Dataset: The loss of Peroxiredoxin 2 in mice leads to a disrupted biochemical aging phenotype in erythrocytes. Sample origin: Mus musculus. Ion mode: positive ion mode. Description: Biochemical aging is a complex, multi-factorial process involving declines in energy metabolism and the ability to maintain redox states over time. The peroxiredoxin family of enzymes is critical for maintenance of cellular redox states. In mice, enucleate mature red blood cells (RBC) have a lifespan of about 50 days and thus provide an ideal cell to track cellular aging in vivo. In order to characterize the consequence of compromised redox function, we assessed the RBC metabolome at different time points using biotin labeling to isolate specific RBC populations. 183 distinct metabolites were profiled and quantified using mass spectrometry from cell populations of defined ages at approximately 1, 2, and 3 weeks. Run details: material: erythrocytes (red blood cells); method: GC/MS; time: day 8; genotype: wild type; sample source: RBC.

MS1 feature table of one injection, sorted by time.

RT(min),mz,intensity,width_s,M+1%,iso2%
12.35,281.2,1.9e5,2,29,-
12.35,55.1,6.4e4,1,-,-
12.35,193.1,7.7e4,5,-,-
12.36,191.1,1.1e5,2,-,-
12.36,72.4,9.0e4,4,-,-
12.37,204.3,1.1e5,2,-,-
12.37,74.5,7.0e4,2,-,-
12.38,205.2,6.5e4,2,-,-
12.39,206.3,8.8e4,3,-,-
12.40,209.1,9.5e4,2,-,-
12.41,70.3,6.8e4,2,-,-
12.42,104.1,2.0e5,1,-,-
12.42,90.1,1.5e5,1,-,-
12.42,69.1,1.4e5,1,-,-
12.42,85.0,1.1e5,1,-,-
12.42,67.1,1.0e5,1,-,-
12.42,79.2,9.3e4,1,-,-
12.42,106.0,8.1e4,1,-,-
12.42,72.3,6.9e4,4,-,-
12.42,301.5,6.9e4,2,-,-
12.42,71.1,2.4e5,1,-,-
12.42,77.0,1.3e5,2,-,-
12.42,65.1,1.1e5,2,-,-
12.42,119.2,1.1e5,1,-,-
12.42,117.0,8.3e4,1,-,-
12.42,56.1,7.9e4,2,-,-
12.42,134.2,6.7e4,1,-,-
12.42,132.3,6.7e4,2,-,-
12.42,106.4,6.4e4,2,-,-
12.42,103.1,6.2e4,2,-,-
12.42,78.0,8.2e4,2,-,-
12.44,341.1,7.3e4,2,-,-
12.46,74.1,8.9e4,3,-,-
12.48,221.1,6.4e4,2,-,-
12.49,193.1,7.9e4,4,-,-
12.50,146.8,2.2e5,1,-,-
12.50,341.1,1.0e5,1,29,-
12.50,96.0,6.7e4,1,-,-
12.51,283.1,6.6e4,1,-,-
12.51,299.2,1.2e5,2,-,-
12.51,129.1,1.1e5,2,-,-
12.51,387.1,9.4e4,1,40,-
12.51,86.1,6.1e4,1,-,-
12.52,204.2,1.4e5,1,-,-
12.52,72.2,1.0e5,2,-,-
12.52,205.1,6.8e4,2,-,-
12.52,298.8,6.6e4,2,-,-
12.52,217.3,8.0e4,1,-,-
12.52,55.0,6.8e4,1,-,-
12.52,280.8,1.1e5,1,-,-
12.52,193.6,6.9e4,1,-,-
12.53,57.1,7.2e4,2,-,-
12.53,283.2,6.2e4,2,-,-
12.53,132.9,6.2e4,3,-,-
12.54,206.2,1.0e5,2,-,-
12.54,282.2,6.3e4,4,-,-
12.57,135.2,6.5e4,2,-,-
12.57,205.3,1.4e5,3,-,-
12.57,315.3,6.2e4,1,24,-
12.58,81.1,9.9e4,3,-,-
12.58,281.9,7.0e4,2,-,-
12.58,388.3,1.7e5,1,-,-
12.58,191.1,1.7e5,2,-,-
12.58,55.1,1.6e5,2,-,-
12.58,57.1,1.5e5,1,-,-
12.58,69.1,1.4e5,2,-,-
12.58,300.1,1.2e5,1,27,-
12.58,148.2,1.1e5,1,-,-
12.58,209.1,1.1e5,2,-,-
12.58,56.1,8.6e4,1,-,-
12.58,83.1,8.1e4,1,-,-
12.58,389.1,7.7e4,1,-,-
12.58,97.1,7.4e4,1,-,-
12.58,71.0,7.1e4,3,-,-
12.58,211.1,6.8e4,2,-,-
12.58,68.0,6.7e4,1,-,-
12.59,129.1,2.5e5,2,-,-
12.59,206.2,1.4e5,2,-,-
12.59,72.1,1.2e5,3,-,-
12.59,217.2,1.2e5,2,-,-
12.59,203.3,1.0e5,2,-,-
12.59,314.5,6.1e4,1,-,-
12.59,70.2,6.1e4,2,-,-
12.59,115.1,6.5e4,3,-,-
12.59,149.1,6.1e4,3,-,-
12.59,96.2,8.3e4,4,-,-
12.60,67.1,2.4e5,1,-,-
12.60,93.0,2.1e5,1,-,-
12.60,79.1,1.8e5,1,-,-
12.60,80.1,1.3e5,1,-,-
12.60,117.1,1.0e5,2,-,-
12.60,105.1,9.4e4,1,-,-
12.60,150.2,8.8e4,2,-,-
12.60,119.1,8.1e4,2,-,-
12.60,95.3,6.8e4,1,-,-
12.60,120.1,6.5e4,2,-,-
12.60,116.2,6.2e4,2,-,-
12.60,91.1,1.2e5,1,-,-
12.60,133.1,1.2e5,3,-,-
12.60,77.0,9.1e4,3,-,-
